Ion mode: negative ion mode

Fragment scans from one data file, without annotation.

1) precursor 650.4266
(255.2332, 100) (125.0236, 13) (243.1147, 4) (277.2161, 4) (373.2396, 3) (283.0786, 2) (195.1380, 2) (250.1405, 2) (272.2066, 1) (247.0768, 1) (289.0628, 1) (293.2284, 1) (115.9626, 1) (178.0902, 1) (298.1082, 1) (225.0689, 1) (481.3882, 1)

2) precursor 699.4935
(247.0746, 100) (597.3850, 44) (281.2502, 35) (257.0551, 32) (231.0829, 26) (319.1136, 24) (255.2365, 22) (301.0860, 16) (273.0504, 14) (307.0983, 14) (285.0870, 13) (289.0848, 11) (333.0693, 10) (205.0309, 10) (242.0789, 10) (311.0677, 10) (657.4062, 10) (351.0917, 9) (188.0713, 8) (231.0399, 7) (259.0731, 7) (315.0639, 7)

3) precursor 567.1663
(119.0530, 100) (145.0307, 77) (163.0371, 72) (199.0438, 51) (185.0230, 50) (195.0502, 44) (141.0318, 28) (203.0824, 26) (129.0175, 25) (201.0018, 22) (116.0473, 22) (161.0614, 22) (159.0442, 20) (205.0647, 14) (217.0490, 13) (227.0437, 13) (135.0443, 11) (133.0676, 10) (177.0439, 10) (183.0058, 9) (215.0459, 8) (267.0301, 8)

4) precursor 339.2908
(183.0157, 100) (197.0275, 13) (119.0525, 11) (170.0050, 4) (193.1425, 3) (199.0273, 2) (225.0659, 2) (209.0320, 1) (253.0966, 1) (155.9984, 1) (239.0706, 1) (227.0550, 1)

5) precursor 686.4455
(255.2337, 100) (281.2499, 47) (277.2177, 27) (152.9973, 20) (295.2321, 11) (269.2539, 8) (116.9296, 8) (373.1060, 5) (355.1083, 5) (279.2342, 4) (125.0252, 4) (280.2380, 3) (297.2547, 3) (267.2343, 3) (275.2113, 2) (241.2161, 2) (171.0995, 2) (291.2391, 2) (293.2050, 2) (100.9349, 2) (359.1453, 2) (195.1378, 2)

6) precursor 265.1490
(165.0297, 100) (138.0032, 67) (192.0684, 58) (154.0351, 49)

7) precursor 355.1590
(116.9286, 100) (100.9336, 8) (225.2233, 1)

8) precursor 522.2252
(272.0280, 100) (203.0847, 94) (180.0706, 82) (301.0272, 75) (300.0250, 52) (299.0209, 50) (271.0222, 42) (163.0488, 40) (116.0505, 39) (119.0533, 34) (150.0953, 28) (167.1255, 28) (142.0625, 25) (315.0440, 22) (168.1057, 17) (159.0915, 13) (256.1441, 13) (121.0383, 12) (102.0525, 11) (199.0855, 11) (274.0466, 10) (116.8435, 10)

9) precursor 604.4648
(445.2033, 100) (459.2191, 27) (504.2169, 24) (518.2300, 4) (473.1992, 3) (487.2096, 2) (503.2086, 1) (430.1812, 1) (243.1229, 1) (443.2218, 1)

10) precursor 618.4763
(459.1845, 100) (350.2384, 26) (518.1964, 22) (473.2034, 22) (392.2588, 5) (503.1789, 5) (618.4822, 5) (587.2297, 4) (485.1727, 3) (333.2056, 3) (499.1918, 3) (416.1610, 3) (531.2159, 3) (255.2354, 3) (533.2120, 3) (152.9973, 2) (446.2031, 2) (517.1808, 2) (501.2273, 2) (458.1927, 2) (501.1886, 1) (543.2063, 1)

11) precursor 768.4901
(116.9320, 100) (281.2524, 9) (279.2319, 7) (295.0361, 6) (226.9641, 6) (519.2618, 5) (243.1803, 5) (115.9489, 5) (182.9748, 5) (195.0951, 5) (260.9776, 5) (126.0248, 4) (156.9574, 4) (477.3568, 4) (310.0433, 4) (221.0337, 4) (407.2045, 3) (213.9662, 3) (199.9659, 3) (140.9719, 2)

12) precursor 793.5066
(116.9294, 100) (178.8865, 62) (255.2338, 55) (634.3319, 21) (277.2151, 19) (426.1425, 12) (207.9236, 12) (353.3624, 12) (339.3328, 12) (334.9992, 11) (196.1574, 10) (196.9542, 10) (355.1720, 9) (176.8881, 9) (359.1123, 9) (307.2769, 8) (140.9608, 8) (375.2014, 7) (226.9581, 7) (505.2937, 7) (225.1586, 7) (388.1700, 7)

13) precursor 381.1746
(116.9292, 100) (100.9334, 21) (255.7664, 2) (127.9603, 2) (157.9022, 2) (251.8627, 2) (183.0084, 1)

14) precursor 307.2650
(183.0171, 100) (119.0491, 25) (196.0618, 10) (177.9968, 10) (197.0267, 10)

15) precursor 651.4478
(255.2332, 100) (277.2161, 24) (243.1187, 17) (373.2396, 13) (289.0628, 11) (178.0902, 10) (263.0489, 7) (196.0523, 7) (239.1843, 6) (293.2284, 6) (233.0312, 6) (512.3624, 6) (138.0691, 6) (279.2242, 6) (152.9973, 5) (209.0642, 5)

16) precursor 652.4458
(243.1138, 100) (227.0846, 31) (241.1007, 17) (269.0856, 9) (242.1065, 6) (215.1182, 6) (199.0901, 6) (122.0658, 5) (200.1078, 5) (565.4016, 4) (263.0651, 3) (251.0853, 3) (175.0572, 2) (233.0995, 2) (221.0362, 2) (213.0693, 1) (217.1089, 1) (346.2409, 1) (504.3127, 1) (260.1848, 1) (255.2358, 1) (528.3494, 1)

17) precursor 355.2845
(273.0717, 100) (189.1034, 73) (240.0043, 66)

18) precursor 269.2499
(211.5316, 100)

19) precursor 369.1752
(116.9276, 100)

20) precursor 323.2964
(183.0191, 100)

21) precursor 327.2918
(139.9178, 100) (305.5264, 89)

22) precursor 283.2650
(238.8964, 100) (113.4469, 73)

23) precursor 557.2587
(125.0264, 100) (285.0772, 82) (135.0480, 54) (209.1531, 29) (267.0659, 25) (307.0723, 23) (113.0239, 16) (422.3564, 15) (198.0787, 13) (147.0520, 13) (137.0355, 12) (281.0805, 12) (371.2127, 11) (134.0365, 11) (121.0276, 10) (173.0569, 10) (241.9976, 9) (179.0372, 9) (466.2042, 8) (204.2203, 8) (215.0789, 7) (299.0234, 7)

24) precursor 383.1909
(116.9288, 100) (116.8838, 47) (116.9646, 33) (247.9768, 23) (308.9241, 14) (253.2507, 13)

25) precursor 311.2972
(208.5823, 100) (183.0123, 95)

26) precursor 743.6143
(279.2333, 100) (281.2498, 68) (255.2335, 53) (277.2184, 26) (152.9951, 20) (253.2150, 5) (227.0378, 4) (507.2775, 4) (509.2946, 2) (293.1778, 2) (311.2940, 2) (171.0127, 2) (245.0437, 1)

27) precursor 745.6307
(281.2486, 100) (255.2330, 90) (279.2337, 25) (152.9977, 13) (509.2762, 3) (227.0373, 3) (253.2192, 2) (178.8842, 2) (280.2345, 2) (277.2218, 2) (293.1795, 2) (171.0070, 2) (278.2198, 1) (297.2440, 1)

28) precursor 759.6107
(255.2328, 100) (295.2281, 72) (281.2477, 43) (152.9966, 40) (297.2429, 40) (269.2112, 37) (277.2196, 32) (279.2337, 28) (225.2222, 27) (309.1718, 13) (293.2133, 12) (227.0330, 10) (171.1044, 10) (523.2695, 10) (253.2169, 9) (525.2957, 8) (195.1377, 7) (197.1919, 7) (171.0101, 5) (223.2048, 4) (275.1959, 4) (251.1982, 4)

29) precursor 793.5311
(116.9286, 100) (178.8856, 16) (279.2356, 9) (281.2488, 8) (255.2359, 5) (339.3286, 5) (277.2171, 3) (353.3422, 2) (152.9993, 2) (305.2516, 2) (207.9248, 1) (427.1357, 1)

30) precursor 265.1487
(195.0642, 100) (239.0381, 65) (214.1750, 62) (135.1457, 58) (207.0855, 56) (182.0446, 47) (165.0320, 38) (254.7815, 38) (100.1296, 37) (262.7933, 34) (241.1579, 28) (143.8142, 24)

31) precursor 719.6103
(255.2326, 100) (677.4918, 10) (152.9966, 9) (225.1597, 6) (659.4849, 3) (337.2643, 3) (483.2759, 2) (227.0331, 2) (253.2200, 2) (338.2446, 1) (207.1501, 1) (224.1808, 1)

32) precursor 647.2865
(283.0254, 100) (298.0491, 48) (255.0315, 17) (227.0324, 1) (269.0489, 1) (327.2226, 1)

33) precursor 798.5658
(207.9259, 100) (178.8869, 96) (164.9067, 72) (255.2325, 47) (427.1339, 42) (355.1602, 34) (403.1335, 33) (116.9287, 27) (429.1476, 27) (279.2366, 25) (379.1616, 22) (181.0303, 20) (163.8977, 18) (293.2165, 17) (218.9273, 13) (281.2507, 12) (381.1699, 10) (544.1844, 10) (520.1879, 9) (339.1661, 9) (162.8938, 9) (148.9085, 8)

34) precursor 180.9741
(132.0795, 100) (116.3579, 40) (115.0946, 24) (125.5655, 23) (162.7485, 19)

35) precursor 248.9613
(202.1961, 100) (177.0428, 35) (162.8862, 22) (114.8640, 16) (160.8905, 13) (165.0963, 12) (224.0846, 12) (217.2452, 8) (218.0495, 7) (168.0636, 5)

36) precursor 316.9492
(191.9911, 100) (268.9606, 41) (112.9929, 37) (148.8725, 24)

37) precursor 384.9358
(224.9875, 100) (112.9914, 28) (180.8752, 23) (143.9689, 22) (187.0056, 17) (232.0233, 17)

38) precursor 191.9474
(184.6976, 100) (165.7436, 77)

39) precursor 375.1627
(117.0343, 100) (145.0314, 84) (119.0491, 78) (269.0463, 30) (160.0386, 24) (287.0684, 22) (257.1025, 21) (213.0495, 21) (131.0507, 20) (227.0554, 19) (147.0473, 18) (185.0309, 18) (232.0673, 17) (270.0692, 16) (304.1162, 14) (163.0441, 14) (200.0739, 13) (161.0614, 11) (211.0569, 11) (223.0795, 10) (176.0546, 9) (125.0239, 8)

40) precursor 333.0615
(117.0404, 100) (145.0323, 82) (133.0681, 49) (163.0422, 12)

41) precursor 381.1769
(135.0519, 100) (149.0226, 74) (134.0347, 50) (121.0281, 44) (193.0172, 31) (101.0232, 22) (145.0248, 20) (164.0461, 15) (163.0460, 14) (153.0926, 10) (120.0554, 10) (151.0885, 9) (133.0715, 8) (205.1264, 8) (119.0537, 7) (214.0045, 7) (113.0240, 7) (129.1035, 7) (219.9346, 7) (181.0444, 7) (138.0663, 6) (163.1219, 6)

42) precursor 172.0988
(130.0928, 100) (154.3994, 69) (149.4111, 54) (117.6756, 48) (115.0382, 30) (124.1787, 21) (149.9789, 16)

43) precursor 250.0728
(144.0501, 100) (141.5601, 65) (190.8557, 47) (146.1577, 38)

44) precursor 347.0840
(117.0374, 100) (119.0520, 92) (145.0326, 90) (169.1278, 12) (159.0404, 12) (111.0852, 7) (147.0508, 7) (185.0608, 6) (155.0349, 6) (158.0401, 5) (199.0430, 4) (160.0434, 3)

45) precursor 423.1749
(111.0842, 100) (173.0858, 63) (134.0387, 49) (145.0253, 46) (149.0262, 41) (135.0451, 38) (117.0337, 32) (119.0527, 27) (161.0355, 21) (150.0361, 19) (129.1043, 15) (225.0397, 12) (133.0777, 12) (201.0234, 11) (185.0338, 10) (157.0361, 10) (160.0379, 9) (153.0960, 9) (239.0637, 9) (121.0291, 9) (133.0327, 7) (193.0092, 7)

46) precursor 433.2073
(151.0040, 100) (149.0253, 94) (145.0319, 89) (119.0451, 69) (151.0433, 56) (167.0372, 51) (117.0389, 50) (121.0292, 41) (189.1331, 39) (148.0434, 38) (111.0782, 35) (166.0292, 32) (137.0288, 27) (227.0824, 23) (163.1098, 23) (174.0611, 22) (135.0189, 19) (127.0786, 18) (125.0268, 18) (130.0682, 18) (241.0607, 17) (201.1274, 16)

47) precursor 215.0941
(116.4426, 100)

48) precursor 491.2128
(313.0361, 100) (183.1390, 47) (242.0231, 35) (270.0177, 33) (299.0206, 21) (285.0419, 19) (257.0482, 14) (254.0240, 10) (269.0479, 8) (226.0264, 7) (328.0586, 7) (271.0248, 5) (214.0286, 5) (298.0128, 5) (198.0352, 4) (165.1271, 4) (241.0148, 3) (149.0478, 3) (135.0143, 3) (241.0548, 2) (213.0555, 2) (150.0324, 2)

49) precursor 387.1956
(134.0414, 100) (176.0566, 66) (136.0559, 62) (160.0374, 47) (154.0794, 45) (211.0636, 35) (145.0270, 33) (174.0466, 28) (254.0752, 25) (253.0634, 19)

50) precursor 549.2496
(163.0414, 100) (145.0308, 98) (119.0522, 77) (199.0418, 70) (159.0442, 67) (134.0368, 55) (209.0688, 40) (185.0233, 40) (149.0592, 37) (150.0337, 32) (117.0366, 29) (133.0629, 27) (227.0353, 19) (235.0693, 19) (161.0612, 18) (193.0520, 17) (205.0605, 15) (231.0486, 15) (165.0568, 15) (174.0348, 14) (141.0309, 12) (178.0244, 12)

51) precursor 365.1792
(203.1305, 100) (155.1092, 96) (191.1211, 81) (119.0489, 79) (130.0926, 77) (145.0406, 77) (167.0384, 58)

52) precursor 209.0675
(106.0716, 100) (197.8371, 89) (188.1269, 71) (109.0301, 67) (119.1436, 63) (143.9677, 63) (174.0804, 58) (189.9573, 58) (187.1345, 47) (140.0506, 45) (156.9266, 43) (138.0033, 42) (180.0420, 41)

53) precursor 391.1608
(160.0439, 100) (132.0497, 48) (195.0633, 42) (219.0674, 25) (125.0212, 24) (127.0800, 18) (119.0526, 17) (147.0447, 9) (141.0362, 9) (227.0888, 8) (196.0599, 8) (164.9973, 7) (134.0264, 7) (149.0581, 6) (117.0433, 6) (225.2486, 6) (163.0545, 6) (101.0303, 6) (151.0806, 6) (243.0919, 6) (131.0459, 6) (302.2309, 5)

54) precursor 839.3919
(299.0562, 100) (298.0477, 28) (283.0272, 23) (271.0633, 10) (165.0202, 8) (175.0409, 5) (160.0175, 4) (240.0477, 4) (255.0322, 3) (314.0434, 3) (337.1003, 2) (503.1224, 2) (193.0503, 2) (256.0386, 1) (341.0753, 1) (134.0665, 1)

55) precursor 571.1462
(209.0643, 100) (163.0415, 66) (119.0500, 53) (134.0399, 20) (149.0594, 19) (159.0445, 19) (193.0561, 18) (145.0277, 16) (185.0222, 14) (199.0363, 14) (314.9969, 14) (213.0377, 14) (129.0192, 13) (126.0550, 12) (191.0583, 9) (235.0642, 8) (141.0238, 7) (255.0880, 7) (232.0846, 6) (117.0418, 6) (179.0621, 6)

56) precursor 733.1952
(209.0677, 100) (163.0394, 75) (119.0489, 46) (145.0288, 38) (227.0357, 31) (199.0438, 31) (377.0836, 30) (185.0241, 28) (159.0462, 26) (205.0519, 25) (323.0174, 24) (235.0636, 22) (300.0282, 19) (129.0221, 19) (161.0596, 13) (213.0418, 11) (191.0588, 10) (355.1010, 9) (285.0801, 9) (141.0316, 7) (231.0658, 7) (117.0374, 6)

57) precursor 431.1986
(268.0377, 100) (239.0335, 41) (267.0336, 34) (211.0413, 26) (226.0311, 7) (119.0573, 6) (196.0591, 6) (224.0379, 5) (223.0400, 4) (137.0305, 4) (195.0443, 4) (225.0604, 3) (132.0326, 3) (164.0405, 3) (182.0437, 3) (184.0597, 3) (168.0620, 3) (149.0324, 2) (223.0986, 2) (146.0569, 2) (202.0721, 2) (258.1298, 2)

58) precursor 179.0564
(134.0467, 100) (165.0469, 43)

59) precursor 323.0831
(145.0205, 100) (119.0510, 97) (117.0317, 95) (160.0657, 23) (121.0338, 20) (161.0740, 19) (179.0586, 18) (125.0223, 16) (207.0906, 16) (297.6790, 13) (183.0542, 11) (146.0256, 7)

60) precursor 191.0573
(161.0710, 100)

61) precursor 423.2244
(168.0280, 100) (324.9664, 85) (336.0849, 85) (335.3944, 57) (362.1886, 56) (111.9034, 48) (248.0593, 47) (260.0954, 47) (387.3387, 47) (404.0188, 46) (174.0594, 44) (103.8602, 43) (274.1549, 40) (224.8499, 39) (161.8894, 37) (315.1509, 37) (166.8135, 33) (337.3987, 33) (210.0049, 32) (289.9109, 31) (237.0510, 30) (227.8045, 28)

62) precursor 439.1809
(119.0527, 100) (134.0370, 98) (131.0317, 81) (145.0306, 60) (163.0452, 59) (160.0268, 58) (101.0278, 43) (125.0227, 39) (113.0285, 37) (193.0506, 23) (148.0208, 17) (117.0465, 17) (199.0367, 13) (274.0827, 13) (185.0209, 13) (153.0568, 11) (175.0098, 11) (229.1591, 10) (243.0987, 10) (219.1574, 10) (252.0450, 10) (191.8157, 10)

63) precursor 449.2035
(269.0726, 100) (125.0275, 97) (151.0106, 65) (259.0640, 65) (153.0244, 18) (149.0242, 17) (241.0531, 16) (225.0541, 15) (215.0754, 14) (197.0701, 14) (243.0705, 14) (173.0629, 11) (201.0517, 10) (107.0179, 8) (157.0353, 7) (169.0752, 7) (199.0430, 6) (176.0204, 6) (179.0352, 6) (172.0634, 5) (196.0571, 5) (178.0727, 4)
